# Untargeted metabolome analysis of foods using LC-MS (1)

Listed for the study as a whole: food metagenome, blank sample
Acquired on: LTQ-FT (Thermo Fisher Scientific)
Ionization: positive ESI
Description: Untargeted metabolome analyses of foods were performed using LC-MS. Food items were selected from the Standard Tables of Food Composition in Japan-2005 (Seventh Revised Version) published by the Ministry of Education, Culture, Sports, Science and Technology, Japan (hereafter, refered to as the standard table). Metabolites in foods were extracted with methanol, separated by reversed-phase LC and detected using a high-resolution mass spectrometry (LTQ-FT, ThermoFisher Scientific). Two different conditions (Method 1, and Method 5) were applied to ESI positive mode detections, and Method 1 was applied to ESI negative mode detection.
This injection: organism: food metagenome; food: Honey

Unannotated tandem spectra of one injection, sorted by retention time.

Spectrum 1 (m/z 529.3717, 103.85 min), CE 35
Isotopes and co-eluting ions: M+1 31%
++++, 50-100%: 230.973, 337.242, 407.347, 480.959, 485.146, 511.760. +++, 20-50%: 193.244, 433.724, 440.982, 463.303, 499.209.

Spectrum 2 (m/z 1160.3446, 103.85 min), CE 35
++++, 50-100%: 755.892, 818.347, 844.474, 1125.872. +++, 20-50%: 373.002, 429.119, 681.342, 892.128, 1111.524, 1125.103. ++, 5-20%: 430.295, 905.621, 1031.300, 1053.869.

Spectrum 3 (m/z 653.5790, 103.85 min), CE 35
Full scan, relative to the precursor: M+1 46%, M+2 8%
++++, 50-100%: 383.287, 453.363, 635.808, 637.840. +++, 20-50%: 252.829, 319.190, 333.355, 370.253, 374.854, 419.105, 478.291, 527.500, 555.234, 579.313. ++, 5-20%: 190.913, 217.071, 265.206, 354.993, 357.802, 417.509, 484.502, 485.465.

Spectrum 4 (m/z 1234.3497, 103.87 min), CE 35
++++, 50-100%: 1088.669, 1142.981. +++, 20-50%: 664.153, 739.419, 790.603, 952.867, 1095.552.

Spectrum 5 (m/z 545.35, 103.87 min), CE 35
++++, 50-100%: 290.168, 335.283, 451.539, 496.284, 517.508. +++, 20-50%: 403.395, 459.034, 512.594, 527.507.

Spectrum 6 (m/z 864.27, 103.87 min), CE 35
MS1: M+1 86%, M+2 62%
++++, 50-100%: 313.235, 743.270, 847.354. +++, 20-50%: 271.268, 281.132, 325.070, 341.159, 381.889, 444.840, 696.905, 814.544, 832.501, 846.006. ++, 5-20%: 355.024, 502.885, 519.062, 670.869, 699.340, 713.222, 772.620, 775.246, 811.087.

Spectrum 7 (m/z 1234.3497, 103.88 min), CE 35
++++, 50-100%: 772.473, 829.393. +++, 20-50%: 384.812, 551.810, 682.705, 913.687, 930.804, 972.766, 1064.977, 1148.980, 1160.380.

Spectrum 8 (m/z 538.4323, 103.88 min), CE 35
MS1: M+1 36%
++++, 50-100%: 345.210, 346.191. +++, 20-50%: 174.161, 439.271, 479.693, 521.264. ++, 5-20%: 207.188, 293.282, 401.388, 403.974, 501.692, 508.367. +, 0-5%: 328.248, 336.882, 435.436.

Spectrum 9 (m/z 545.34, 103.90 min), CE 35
++++, 50-100%: 177.204, 321.032, 463.122. +++, 20-50%: 499.586, 514.116.

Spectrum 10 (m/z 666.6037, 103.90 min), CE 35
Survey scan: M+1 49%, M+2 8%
++++, 50-100%: 317.385, 384.969, 433.427, 483.567, 502.370, 592.279, 618.513, 621.854, 649.546. +++, 20-50%: 284.960, 311.143, 351.189, 369.279, 417.342. ++, 5-20%: 493.324.

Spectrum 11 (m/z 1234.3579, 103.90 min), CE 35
++++, 50-100%: 596.960, 948.868. +++, 20-50%: 974.737. ++, 5-20%: 1117.627.

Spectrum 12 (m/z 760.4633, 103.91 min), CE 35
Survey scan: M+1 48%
++++, 50-100%: 743.352. ++, 5-20%: 275.269, 311.377, 529.727, 596.911, 600.437, 637.304, 639.214, 694.499, 741.698. +, 0-5%: 286.968, 415.292.

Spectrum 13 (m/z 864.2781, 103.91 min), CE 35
++++, 50-100%: 743.348, 847.260. +++, 20-50%: 329.120, 355.049, 370.807, 429.132, 503.093. ++, 5-20%: 341.180, 417.277, 418.945, 426.297, 471.696, 477.415, 500.921, 529.119, 551.738, 608.779, 636.600, 650.634, 713.023, 729.581, 813.833.

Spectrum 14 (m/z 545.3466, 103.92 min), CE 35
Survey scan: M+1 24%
++++, 50-100%: 309.897, 487.276, 528.150. +++, 20-50%: 216.991, 389.127, 471.361, 496.544, 527.112. ++, 5-20%: 394.277, 473.001.

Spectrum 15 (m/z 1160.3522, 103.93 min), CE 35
++++, 50-100%: 341.058, 1109.928. +++, 20-50%: 429.135, 933.993. ++, 5-20%: 1058.365.

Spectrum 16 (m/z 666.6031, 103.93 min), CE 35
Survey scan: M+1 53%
++++, 50-100%: 239.164, 311.301, 333.369, 520.158, 589.273, 649.778. +++, 20-50%: 345.387, 352.259, 370.316, 389.334, 453.479, 457.187, 569.751, 579.718, 582.112, 595.333, 617.890, 639.763, 651.400. ++, 5-20%: 434.417, 578.591, 580.583.

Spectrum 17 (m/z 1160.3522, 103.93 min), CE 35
++++, 50-100%: 355.107, 445.480, 719.084, 861.650. +++, 20-50%: 430.034, 465.956, 620.141.

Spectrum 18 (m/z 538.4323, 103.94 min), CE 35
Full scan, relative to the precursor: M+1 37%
++++, 50-100%: 346.143. +++, 20-50%: 345.020, 410.289, 521.322. ++, 5-20%: 374.353, 455.717, 464.171, 483.101, 490.331, 507.220, 508.284. +, 0-5%: 283.961, 378.001, 503.454.

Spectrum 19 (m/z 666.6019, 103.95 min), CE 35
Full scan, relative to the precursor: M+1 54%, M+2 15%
++++, 50-100%: 491.515, 649.689. +++, 20-50%: 399.154, 467.377, 635.491. ++, 5-20%: 525.617, 607.315, 621.662, 634.414.

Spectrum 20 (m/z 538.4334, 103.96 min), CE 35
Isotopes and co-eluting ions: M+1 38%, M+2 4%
++++, 50-100%: 345.275, 346.162, 508.751. +++, 20-50%: 323.238, 328.028, 453.503, 521.440. ++, 5-20%: 302.099.

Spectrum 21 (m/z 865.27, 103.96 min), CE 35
++++, 50-100%: 847.338. +++, 20-50%: 743.352. ++, 5-20%: 268.137, 281.298, 301.131, 330.352, 341.001, 353.336, 354.900, 357.379, 371.041, 445.172, 562.095, 639.089, 656.329, 666.113, 744.396, 816.007, 846.620, 848.479. +, 0-5%: 329.372, 833.554.

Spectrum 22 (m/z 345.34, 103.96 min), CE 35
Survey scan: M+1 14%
++++, 50-100%: 327.173. +++, 20-50%: 199.040, 231.110, 328.414. ++, 5-20%: 166.713, 194.744.

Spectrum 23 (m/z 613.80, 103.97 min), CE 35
++++, 50-100%: 309.003, 358.258, 501.257, 528.606, 560.337, 595.678, 596.318. +++, 20-50%: 288.256, 297.370, 330.192, 375.225, 543.736, 546.106, 564.222, 578.598, 579.844. ++, 5-20%: 235.038, 387.113, 582.327.

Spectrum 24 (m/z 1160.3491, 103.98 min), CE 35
++++, 50-100%: 354.993, 927.701, 1111.609. +++, 20-50%: 444.987, 503.518, 572.714, 904.706, 1094.444, 1139.835. ++, 5-20%: 776.517, 830.758.

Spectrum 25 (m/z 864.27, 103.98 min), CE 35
++++, 50-100%: 267.142, 445.042, 759.414. +++, 20-50%: 339.269, 341.170, 355.308, 431.353, 564.167, 576.503, 618.825, 743.392, 802.451, 845.532. ++, 5-20%: 273.104, 429.163, 551.849, 847.586.

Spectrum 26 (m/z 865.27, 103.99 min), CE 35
++++, 50-100%: 743.338, 847.204. +++, 20-50%: 281.080, 329.194, 848.579. ++, 5-20%: 371.171, 400.911, 417.281, 420.102, 430.075, 445.155, 446.397, 495.957, 520.856, 529.326, 639.471, 740.343, 744.543, 761.907, 780.025, 797.353, 833.190.

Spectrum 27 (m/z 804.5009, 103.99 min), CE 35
++++, 50-100%: 787.169. +++, 20-50%: 373.329, 679.345. ++, 5-20%: 391.424, 401.094, 417.126, 611.174, 655.437, 681.094, 683.466, 699.287, 736.762, 737.853, 743.523, 748.355, 773.371, 788.033.

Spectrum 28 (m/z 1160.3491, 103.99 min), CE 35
++++, 50-100%: 785.632, 881.912, 1102.144, 1131.613. +++, 20-50%: 324.926, 355.148, 592.474, 697.820, 747.604, 839.902, 1045.705, 1051.848, 1055.891, 1081.757.

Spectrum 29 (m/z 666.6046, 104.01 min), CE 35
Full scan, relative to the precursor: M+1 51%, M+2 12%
++++, 50-100%: 473.445, 603.309. +++, 20-50%: 621.724, 649.026.

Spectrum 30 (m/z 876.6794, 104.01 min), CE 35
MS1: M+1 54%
++++, 50-100%: 583.471, 775.486, 781.918, 788.445, 795.864, 816.539, 827.408, 844.748. +++, 20-50%: 374.948, 580.236, 677.288. ++, 5-20%: 357.233, 460.511, 644.320, 666.414, 715.758, 812.805, 831.470.
